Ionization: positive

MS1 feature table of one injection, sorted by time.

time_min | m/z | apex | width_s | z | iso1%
4.41 | 813.649 | 1.7e1 | 2 | - | -
4.41 | 1435.291 | 8.1e0 | 2 | - | -
4.42 | 664.071 | 3.3e1 | 5 | - | -
4.42 | 802.186 | 2.6e1 | 2 | - | -
4.42 | 732.638 | 1.3e1 | 2 | - | -
4.43 | 177.055 | 2.5e1 | 3 | - | -
4.44 | 156.972 | 1.2e1 | 6 | - | -
4.45 | 171.994 | 1.0e1 | 6 | - | -
4.45 | 142.981 | 4.1e0 | 6 | - | -
4.46 | 143.037 | 4.1e0 | 3 | - | -
4.46 | 158.006 | 2.6e1 | 4 | - | -
4.46 | 159.965 | 1.3e1 | 4 | - | -
4.47 | 579.163 | 2.7e1 | 4 | - | -
4.48 | 593.150 | 2.3e1 | 5 | - | -
4.48 | 115.970 | 1.5e1 | 3 | - | -
4.48 | 102.011 | 8.7e0 | 4 | - | -
4.49 | 737.077 | 2.6e1 | 4 | - | -
4.49 | 612.173 | 1.8e1 | 3 | - | -
4.50 | 114.975 | 8.8e0 | 5 | - | -
4.50 | 112.959 | 8.1e0 | 5 | - | -
4.51 | 169.975 | 1.8e1 | 5 | - | -
4.52 | 112.017 | 1.9e1 | 10 | - | -
4.52 | 114.969 | 1.2e1 | 5 | - | -
4.52 | 208.950 | 6.1e0 | 6 | - | -
4.52 | 715.141 | 2.8e1 | 4 | - | -
4.52 | 156.969 | 1.3e1 | 6 | - | -
4.52 | 130.004 | 1.2e1 | 6 | - | -
4.53 | 331.086 | 1.3e1 | 3 | - | -
4.54 | 241.885 | 7.1e0 | 3 | - | -
4.55 | 149.954 | 6.1e0 | 5 | - | -
4.56 | 111.521 | 9.1e0 | 8 | - | -
4.56 | 165.058 | 5.1e0 | 4 | - | -
4.57 | 158.005 | 2.0e1 | 5 | - | -
4.57 | 578.184 | 1.0e1 | 4 | - | -
4.60 | 696.330 | 4.1e0 | 3 | - | -
4.61 | 819.192 | 1.4e1 | 5 | - | -
4.62 | 112.016 | 1.9e1 | 8 | - | -
4.62 | 568.299 | 3.0e0 | 4 | - | -
4.63 | 370.239 | 1.5e1 | 3 | - | -
4.64 | 193.086 | 1.7e1 | 3 | - | -
